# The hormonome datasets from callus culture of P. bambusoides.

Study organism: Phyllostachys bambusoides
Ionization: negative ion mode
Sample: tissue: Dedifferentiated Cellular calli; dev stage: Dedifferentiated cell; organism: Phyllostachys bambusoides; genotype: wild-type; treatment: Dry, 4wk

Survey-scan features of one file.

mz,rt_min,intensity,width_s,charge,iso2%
331.167,17.54,6.0e3,5,-,-
333.192,17.54,6.6e4,9,-,-
333.120,17.57,3.6e3,17,-,-
331.193,17.60,5.0e3,8,-,-
333.182,17.62,1.3e3,2,-,-
333.111,17.64,1.3e3,3,-,-
331.223,17.66,4.2e3,4,-,-
331.260,17.67,6.7e3,7,-,-
333.100,17.68,2.0e3,8,-,-
331.256,17.68,4.6e3,3,-,-
331.193,17.68,2.8e3,4,-,-
333.111,17.70,1.5e3,5,-,-
331.204,17.73,2.1e3,9,-,-
333.182,17.74,2.4e3,10,-,-
333.208,17.75,1.4e3,2,-,-
330.984,17.78,2.1e3,3,-,-
333.229,17.79,3.0e3,9,-,-
333.031,17.82,2.4e3,5,-,-
331.192,17.82,2.0e3,2,-,-
333.051,17.88,1.4e3,3,-,-
331.177,17.89,8.3e4,17,-,-
333.031,17.90,1.7e3,2,-,-
333.219,17.90,1.5e3,3,-,-
331.070,17.92,2.4e3,5,-,-
331.132,17.93,2.3e3,4,-,-
333.078,17.95,2.5e3,2,-,-
333.111,17.95,2.2e3,3,-,-
333.168,17.99,2.2e6,8,-,-
331.104,18.02,4.3e3,31,-,-
331.192,18.02,2.4e3,5,-,-
331.192,18.08,1.9e3,6,-,-
333.099,18.09,3.1e3,2,-,-
333.120,18.18,3.4e3,12,-,-
331.249,18.19,3.0e4,9,-,-
331.140,18.19,1.0e4,89,-,-
333.135,18.23,8.9e3,22,-,-
331.117,18.24,6.8e3,9,-,-
333.075,18.24,4.4e3,9,-,-
333.111,18.26,1.7e3,2,-,-
331.155,18.28,1.5e4,29,-,-
333.183,18.29,1.7e3,15,-,-
330.983,18.31,2.0e3,4,-,-
331.204,18.36,2.4e3,12,-,-
333.229,18.37,4.7e3,15,-,-
333.120,18.38,3.3e3,13,-,-
333.208,18.42,1.6e3,3,-,-
331.192,18.43,1.7e3,4,-,-
331.167,18.45,2.5e3,8,-,-
330.984,18.46,1.7e3,7,-,-
331.000,18.49,1.2e4,89,-,-
331.120,18.49,3.2e3,5,-,-
328.140,18.53,2.4e3,4,-,-
328.120,18.54,3.9e3,5,-,-
328.177,18.65,6.7e3,13,-,-
328.149,18.72,2.2e3,4,-,-
322.138,18.79,1.4e3,3,-,-
328.139,18.80,1.1e4,9,-,-
328.223,18.84,5.7e5,10,-,-
328.249,18.89,1.9e3,3,-,-
328.167,18.99,1.1e3,3,-,-
322.203,19.00,9.2e3,9,-,-
328.120,19.00,2.1e3,4,-,-
328.149,19.06,3.0e3,12,-,-
328.158,19.06,1.4e3,3,-,-
322.115,19.10,1.4e3,2,-,-
322.094,19.13,2.8e3,6,-,-
328.120,19.15,1.5e3,4,-,-
328.139,19.34,6.0e3,9,-,-
328.168,19.34,1.6e3,5,-,-
322.175,19.35,8.0e3,26,-,-
322.211,19.36,1.8e3,3,-,-
328.177,19.37,3.0e3,22,-,-
322.130,19.48,8.9e4,9,-,-
322.166,19.49,1.2e4,10,-,-
328.223,19.53,4.6e6,9,-,-
322.203,19.57,2.1e4,11,-,-
322.116,19.65,1.2e3,4,-,-
322.094,19.75,1.7e3,5,-,-
328.120,19.80,1.6e3,2,-,-
328.120,19.87,2.5e3,6,-,-
328.249,19.91,1.5e3,3,-,-
328.149,19.92,2.1e3,4,-,-
322.211,19.94,3.6e3,9,-,-
322.094,19.99,1.3e3,3,-,-
328.177,20.02,1.6e3,9,-,-
328.119,20.04,1.3e3,2,-,-
322.136,20.05,2.2e4,10,-,-
328.149,20.07,3.5e3,8,-,-
328.213,20.08,2.7e3,3,-,-
328.177,20.19,1.6e3,5,-,-
322.187,20.20,1.6e3,3,-,-
328.156,20.42,2.0e3,4,-,-
322.094,20.43,1.2e3,3,-,-
322.130,20.48,2.0e3,6,-,-
